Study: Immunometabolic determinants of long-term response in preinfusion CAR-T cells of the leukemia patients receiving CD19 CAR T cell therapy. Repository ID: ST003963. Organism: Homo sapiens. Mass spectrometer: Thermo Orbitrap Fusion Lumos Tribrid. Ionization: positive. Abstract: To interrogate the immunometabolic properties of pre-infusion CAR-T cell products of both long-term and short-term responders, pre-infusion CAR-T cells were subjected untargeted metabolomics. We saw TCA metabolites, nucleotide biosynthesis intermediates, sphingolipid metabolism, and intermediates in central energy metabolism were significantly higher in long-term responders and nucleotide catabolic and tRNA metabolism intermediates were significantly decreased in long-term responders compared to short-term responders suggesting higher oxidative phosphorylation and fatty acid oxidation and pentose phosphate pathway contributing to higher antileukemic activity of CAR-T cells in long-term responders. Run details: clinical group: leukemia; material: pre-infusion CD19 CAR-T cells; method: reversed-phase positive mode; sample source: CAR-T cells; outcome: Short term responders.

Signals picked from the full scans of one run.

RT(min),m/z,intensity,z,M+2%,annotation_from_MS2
10.29,202.1085,3.3e6,-,-,
10.29,140.0817,2.8e6,1,-,C6H10N3O+
10.29,113.0708,2.5e6,-,-,C5H9N2O+
10.29,123.0792,2.3e6,-,-,
10.30,136.0868,2.1e6,-,-,C7H10N3+
10.39,112.0868,3.0e6,-,-,C5H10N3+
10.40,111.0916,3.4e6,-,-,C6H11N2+
10.40,226.1803,2.2e6,1,-,C13H24NO2+
10.41,217.1196,3.6e6,1,-,
10.45,163.0977,4.5e6,1,-,C8H11N4+
10.45,122.0713,3.3e6,1,-,C6H8N3+
10.45,136.0868,2.8e6,1,3,
10.45,161.0821,2.6e6,1,-,C8H9N4+
10.45,140.0817,2.4e6,1,-,C6H10N3O+
10.46,124.0869,3.5e7,1,-,C6H10N3+
10.46,113.0708,2.5e6,-,-,C5H9N2O+
10.46,138.1025,1.8e6,-,-,C7H12N3+
10.47,110.0712,3.8e6,1,-,C5H8N3+
10.48,776.2324,2.6e6,1,55,
10.50,122.0964,2.4e6,-,-,
10.54,122.0713,2.3e6,-,-,C6H8N3+
10.60,113.0708,2.3e6,-,-,C5H9N2O+
10.63,111.0916,5.3e6,-,-,C6H11N2+
10.63,217.1196,3.1e6,1,-,
10.63,112.0868,2.5e6,1,-,
10.64,455.3346,2.0e6,1,-,
10.67,122.0964,1.8e6,-,-,
10.75,124.0869,3.3e7,1,-,C6H10N3+
10.75,110.0712,3.5e6,-,-,C5H8N3+
10.75,113.0708,2.2e6,-,-,C5H9N2O+
10.78,217.1196,1.6e6,-,-,
10.82,122.0964,2.0e6,-,-,
10.84,217.1196,2.4e6,-,-,
10.84,111.0916,1.5e6,-,-,C6H11N2+
10.84,621.3107,3.0e6,1,9,C33H51O7P2+
10.85,628.1949,3.3e6,1,42,
10.92,113.0708,1.8e6,-,-,C5H9N2O+
10.93,122.0713,2.3e6,-,-,C6H8N3+
10.93,125.0902,1.9e6,-,-,
10.94,112.0868,2.5e6,-,-,C5H10N3+
10.94,416.3525,1.8e6,1,-,C27H46NO2+
10.95,217.1196,3.2e6,-,-,
10.97,663.4540,2.0e7,1,12,
10.97,736.5432,5.1e6,1,-,
10.97,706.4962,1.6e6,1,26,
11.01,111.0916,1.8e6,-,-,C6H11N2+
11.04,680.4803,2.1e6,-,-,C42H67NO4P+
11.05,125.0901,2.1e6,-,-,
11.06,113.0708,2.3e6,-,-,C5H9N2O+
11.06,123.0792,1.7e6,-,-,
11.09,125.0902,2.2e6,-,-,
11.12,217.1196,7.2e6,1,-,
11.12,151.0978,5.4e6,1,-,C7H11N4+
11.12,110.0712,4.8e6,-,-,C5H8N3+
11.12,112.0868,4.4e6,-,-,
11.12,111.0916,3.5e6,-,-,C6H11N2+
11.12,122.0713,3.3e6,-,-,C6H8N3+
11.12,369.3516,2.8e6,1,6,C27H45+
11.12,149.0822,2.8e6,1,4,C7H9N4+
11.12,136.0868,2.5e6,-,-,
11.12,176.0931,2.1e6,-,-,
11.12,165.1134,2.0e6,1,-,
11.12,137.0821,1.9e6,-,-,C6H9N4+
11.12,915.7618,1.8e6,1,18,
11.12,138.1024,1.8e6,-,-,
11.12,153.1135,1.7e6,-,-,
11.12,150.1026,1.6e6,-,-,
11.12,192.1244,1.6e6,-,-,
11.12,887.7667,1.5e6,1,-,
11.12,190.1088,1.5e6,1,-,
11.15,112.0868,1.6e6,-,-,
11.18,391.2845,3.2e6,1,4,
11.22,122.0964,2.3e6,-,-,
11.25,110.0712,4.7e6,-,-,C5H8N3+
11.25,217.1196,4.4e6,-,-,C10H13N6+
11.25,112.0868,3.8e6,-,-,
11.25,111.0916,3.3e6,1,-,C6H11N2+
11.25,113.0708,2.3e6,-,-,C5H9N2O+
11.25,192.1244,1.7e6,-,-,
11.25,176.0931,1.7e6,-,-,
11.25,137.0820,1.5e6,-,-,C6H9N4+
11.33,136.0868,2.1e6,-,-,
11.34,217.1196,2.8e6,1,-,
11.34,111.0916,2.4e6,-,-,C6H11N2+
11.43,113.0708,2.2e6,1,-,C5H9N2O+
11.44,124.0869,3.6e7,1,-,C6H10N3+
11.44,110.0712,4.1e6,-,-,C5H8N3+
11.44,140.0817,2.2e6,1,-,C6H10N3O+
11.44,136.0868,2.1e6,-,-,
11.44,161.0821,1.9e6,1,-,C8H9N4+
11.44,123.0792,1.8e6,-,-,
11.44,112.0868,1.6e6,-,-,
11.50,136.0868,1.9e6,-,-,
11.50,111.0916,1.9e6,-,-,C6H11N2+
11.50,217.1196,1.9e6,-,-,
11.61,702.2139,5.2e6,1,51,
11.62,122.0713,2.3e6,-,-,C6H8N3+
11.63,110.0712,4.0e6,-,-,C5H8N3+
11.63,112.0868,1.9e6,-,-,
11.63,111.0916,1.8e6,-,-,C6H11N2+
11.73,110.0712,3.3e6,-,-,C5H8N3+
11.73,125.0902,2.2e6,-,-,
11.73,140.0817,1.9e6,-,-,C6H10N3O+
11.75,136.0617,1.8e6,-,-,C5H6N5+
11.80,122.0964,1.8e6,-,-,C8H12N+
11.82,124.0869,1.6e7,-,-,C6H10N3+
11.83,136.0617,2.1e6,-,-,C5H6N5+
11.84,122.0964,2.1e6,-,-,C8H12N+
11.85,874.7857,7.6e6,1,-,
11.85,876.7998,6.7e6,1,21,TG 52:2; C55H102O6 [M+NH4]+
11.85,848.7703,2.9e6,1,-,TG 50:2; C53H98O6 [M+NH4]+
11.85,900.8013,2.2e6,1,-,
11.85,902.8157,2.1e6,1,-,TG 54:3; C57H104O6 [M+NH4]+
11.85,850.7842,2.1e6,1,24,
11.85,537.5358,1.6e6,1,-,
11.87,136.0617,2.0e6,-,-,C5H6N5+
11.93,812.6152,1.9e6,1,-,
11.93,766.5382,1.6e6,1,-,
11.94,760.5853,3.4e7,1,14,PC 34:1; C42H82NO8P [M+H]+
11.94,786.6009,9.0e6,1,-,PC 36:2; C44H84NO8P [M+H]+
11.94,813.6843,2.6e6,1,-,C47H93N2O6P [M+H]+
11.94,706.5385,2.1e6,1,-,C38H76NO8P [M+H]+
11.94,577.5193,3.0e6,1,11,C37H69O4+
11.94,774.6010,1.6e6,1,23,
11.95,782.5675,9.1e6,1,-,C42H82NNaO8P+
11.95,734.5694,8.5e6,1,11,
11.95,732.5543,7.8e6,1,-,
11.95,758.5696,7.7e6,1,-,C42H81NO8P+
11.95,806.5695,6.7e6,1,-,PC 38:6; C46H80NO8P [M+H]+
11.95,614.6435,5.4e6,-,-,
11.95,627.5351,5.2e6,1,30,C41H71O4+
11.95,788.6145,4.1e6,1,11,
11.95,815.6998,3.9e6,1,15,SM 42:1;O2; C47H95N2O6P [M+H]+
11.95,603.5351,3.6e6,1,-,C39H71O4+
11.95,909.5460,3.6e6,1,-,
11.95,780.5532,3.5e6,1,-,
11.95,810.5998,3.1e6,1,-,C46H84NO8P [M+H]+
11.95,808.5813,3.0e6,1,-,
11.95,612.6282,2.7e6,-,-,
11.95,756.5522,2.5e6,1,-,
11.95,731.6069,2.5e6,-,-,C41H84N2O6P+
11.95,902.6750,2.3e6,-,-,
11.95,642.6661,2.3e6,1,-,
11.95,605.5501,1.9e6,1,13,
11.95,904.5910,1.7e6,1,-,
11.95,754.5362,1.6e6,1,-,
11.95,887.5627,1.6e6,1,27,
11.95,885.5464,1.5e6,1,-,
11.96,136.0617,1.9e6,-,-,
11.97,226.9516,1.4e7,1,1,
11.97,158.9640,2.4e6,-,-,
11.98,122.0964,1.1e7,1,-,C8H12N+
11.98,202.2165,9.6e6,1,-,
11.98,430.9139,4.4e6,1,-,
11.98,362.9265,3.3e6,1,-,
11.98,498.9015,2.1e6,-,-,
11.98,130.1589,1.6e6,-,-,
11.98,242.9255,1.6e6,-,-,
11.99,118.0862,1.5e7,1,-,
12.04,111.0916,4.1e6,1,-,
12.04,112.0868,2.4e6,-,-,
12.04,151.0979,2.3e6,-,-,
12.04,217.1196,1.9e6,-,-,C10H13N6+
12.04,192.1244,1.7e6,-,-,
12.05,125.9862,1.3e7,1,-,
12.05,139.9878,1.2e7,1,33,
12.05,167.0127,9.9e6,1,-,
12.05,184.9857,6.6e6,1,46,
12.05,255.9442,3.8e6,-,-,
12.05,151.0353,3.4e6,1,11,
12.05,273.9170,3.0e6,-,-,
12.05,143.9968,2.4e6,-,-,
12.05,126.1025,2.0e6,1,-,
12.05,123.0403,1.8e6,-,-,
12.05,153.1135,1.5e6,-,-,
12.06,111.0201,7.7e6,-,-,
12.06,112.0178,3.3e6,-,-,
12.10,124.0869,8.5e7,1,-,C6H10N3+
12.10,140.0817,3.5e6,-,-,
12.10,179.0928,1.7e6,1,-,C8H11N4O+
12.16,118.0862,2.0e6,-,-,
12.27,158.0028,1.9e6,1,-,
12.61,124.0869,1.6e6,-,-,
12.70,159.1127,1.9e6,-,-,
12.70,124.0869,1.7e6,-,-,
12.72,131.1178,2.4e6,-,-,C6H15N2O+
12.73,113.9636,2.6e6,-,-,
12.73,118.0862,1.9e6,-,-,
13.00,118.0862,1.7e6,-,-,
13.05,141.9586,1.8e6,-,-,
13.05,118.0862,1.8e6,-,-,
13.06,158.9613,4.8e6,-,-,
13.21,118.0862,1.7e6,-,-,
13.39,118.0862,1.8e6,-,-,
13.49,141.9586,2.9e6,-,-,
13.59,268.2456,8.5e6,1,-,
13.61,118.0862,1.8e6,-,-,
13.69,118.0862,1.7e6,-,-,
13.70,141.9586,3.0e6,-,-,
13.86,141.9586,2.9e6,-,-,
13.87,118.0862,1.8e6,-,-,
13.98,118.0865,1.6e6,-,-,
14.05,131.1178,2.5e6,-,-,C6H15N2O+
14.06,136.0617,6.0e6,-,-,
14.08,118.0862,1.8e6,-,-,
14.26,118.0862,1.7e6,-,-,
14.30,357.0673,3.0e6,-,-,
14.33,118.0862,1.9e6,-,-,
14.44,245.2296,1.5e6,-,-,
14.47,159.1128,1.8e6,-,-,
14.50,123.0553,2.2e6,-,-,C6H7N2O+
14.55,124.0523,2.6e6,1,-,
14.58,118.0862,1.7e6,-,-,
14.60,223.0637,7.2e6,-,-,
14.68,445.1201,1.8e6,-,-,
14.68,118.0862,1.6e6,-,-,
14.70,297.0826,3.9e6,-,-,
14.70,299.0619,2.7e6,1,-,
14.71,355.0700,1.6e7,-,-,
14.71,374.0988,2.1e6,-,-,
14.74,373.0985,9.1e6,-,-,
14.74,356.0705,4.9e6,-,-,
14.75,131.1178,2.3e6,-,-,C6H15N2O+
14.79,118.0862,2.3e6,-,-,
14.82,371.1013,4.7e7,1,-,
